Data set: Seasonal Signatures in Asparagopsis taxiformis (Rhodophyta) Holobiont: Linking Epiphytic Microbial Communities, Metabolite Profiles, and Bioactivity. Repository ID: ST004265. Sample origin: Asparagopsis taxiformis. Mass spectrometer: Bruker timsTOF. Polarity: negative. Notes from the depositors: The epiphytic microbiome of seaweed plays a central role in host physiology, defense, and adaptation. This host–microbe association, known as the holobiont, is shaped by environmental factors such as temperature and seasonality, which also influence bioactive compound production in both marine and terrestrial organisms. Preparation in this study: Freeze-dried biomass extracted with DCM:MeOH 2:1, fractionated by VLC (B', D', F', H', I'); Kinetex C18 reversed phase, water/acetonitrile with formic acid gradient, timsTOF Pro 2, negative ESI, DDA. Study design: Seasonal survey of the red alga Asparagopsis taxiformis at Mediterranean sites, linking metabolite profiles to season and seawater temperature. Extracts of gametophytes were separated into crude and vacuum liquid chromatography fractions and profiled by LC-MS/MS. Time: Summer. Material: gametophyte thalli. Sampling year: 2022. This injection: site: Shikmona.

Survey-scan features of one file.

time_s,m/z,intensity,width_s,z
28,242.7815,1.3e4,6,-
28,438.9239,1.3e4,6,-
28,344.8149,1.2e4,6,-
28,258.9319,9.4e3,6,-
28,201.9911,9.3e3,6,-
28,199.9927,9.0e3,6,-
28,168.0336,8.0e3,9,-
28,379.0911,6.5e3,7,-
28,119.0348,4.7e3,11,-
30,126.9050,2.5e6,7,-
30,289.0700,3.5e5,7,1
30,333.0195,2.0e5,9,1
30,152.0387,1.5e5,7,1
30,381.0054,1.4e5,7,-
30,182.8250,1.3e5,11,-
30,116.9725,1.2e5,7,-
30,347.0285,1.2e5,7,1
30,392.9757,7.6e4,7,-
30,180.8271,6.9e4,11,-
30,184.8229,6.5e4,11,-
30,390.9778,5.9e4,7,-
30,228.8132,5.1e4,7,-
30,230.8112,5.1e4,7,-
30,223.0203,4.5e4,7,-
30,184.8636,4.3e4,6,-
30,276.7996,4.1e4,7,-
30,118.9696,3.9e4,7,-
30,198.9755,3.2e4,7,-
30,160.9220,3.2e4,7,-
30,106.9808,2.7e4,9,-
30,162.9200,2.7e4,7,-
30,124.0075,2.6e4,7,-
30,243.0990,2.4e4,9,-
30,277.0060,2.3e4,11,-
30,174.9313,2.2e4,7,-
30,280.9792,2.0e4,7,-
30,394.9732,1.8e4,7,-
30,209.9975,1.8e4,7,-
30,305.0233,1.8e4,7,-
30,206.9947,1.7e4,7,-
30,258.9842,1.6e4,9,-
30,165.8946,1.6e4,7,-
30,163.8965,1.6e4,7,-
30,647.0763,1.5e4,7,-
30,601.1293,1.5e4,7,-
30,211.8827,1.5e4,6,-
30,176.9282,1.5e4,7,-
30,186.8607,1.4e4,6,-
30,351.0228,1.3e4,9,-
30,166.0181,1.2e4,7,-
30,603.1259,1.1e4,7,-
30,200.9727,1.1e4,7,-
30,220.8785,1.0e4,7,-
30,138.0232,1.0e4,9,-
30,214.8352,9.8e3,6,-
30,232.8899,9.6e3,7,-
30,218.8807,8.2e3,7,-
30,507.1935,8.0e3,9,-
30,208.9087,8.0e3,6,-
30,211.9946,7.7e3,7,-
30,301.0575,7.4e3,7,-
30,194.0605,6.9e3,6,-
30,422.9905,6.6e3,6,-
30,340.9873,6.4e3,7,-
30,426.9575,6.4e3,7,-
30,452.9979,6.2e3,7,-
30,447.0348,6.2e3,7,-
30,300.0197,5.6e3,7,-
30,234.9401,5.5e3,7,-
30,557.0467,5.0e3,7,-
30,234.0416,4.9e3,7,-
30,149.0720,4.8e3,9,-
30,484.9129,4.7e3,7,-
30,299.0986,4.7e3,13,-
30,472.9061,4.7e3,7,-
30,482.9137,4.6e3,6,-
30,161.0457,4.5e3,11,-
30,122.9758,4.1e3,9,-
30,377.0856,3.6e3,7,-
30,156.9910,3.4e3,9,-
32,176.9811,8.6e4,9,1
32,172.8428,7.0e4,7,-
32,152.9367,4.9e4,9,1
32,174.8404,4.1e4,9,-
32,311.0397,3.8e4,7,-
32,283.0289,3.5e4,11,1
32,170.8450,3.4e4,7,-
32,417.0867,2.7e4,9,1
32,206.9821,2.0e4,9,1
32,182.9375,1.9e4,7,-
32,198.8839,1.8e4,7,-
32,294.9487,1.7e4,7,-
32,313.0368,1.7e4,7,-
32,296.9460,1.6e4,7,1
32,393.0424,1.4e4,7,-
32,368.9982,1.2e4,7,-
32,196.8862,1.2e4,7,-
32,499.0898,1.1e4,7,-
32,370.9948,1.0e4,7,-
32,156.9310,9.8e3,7,-
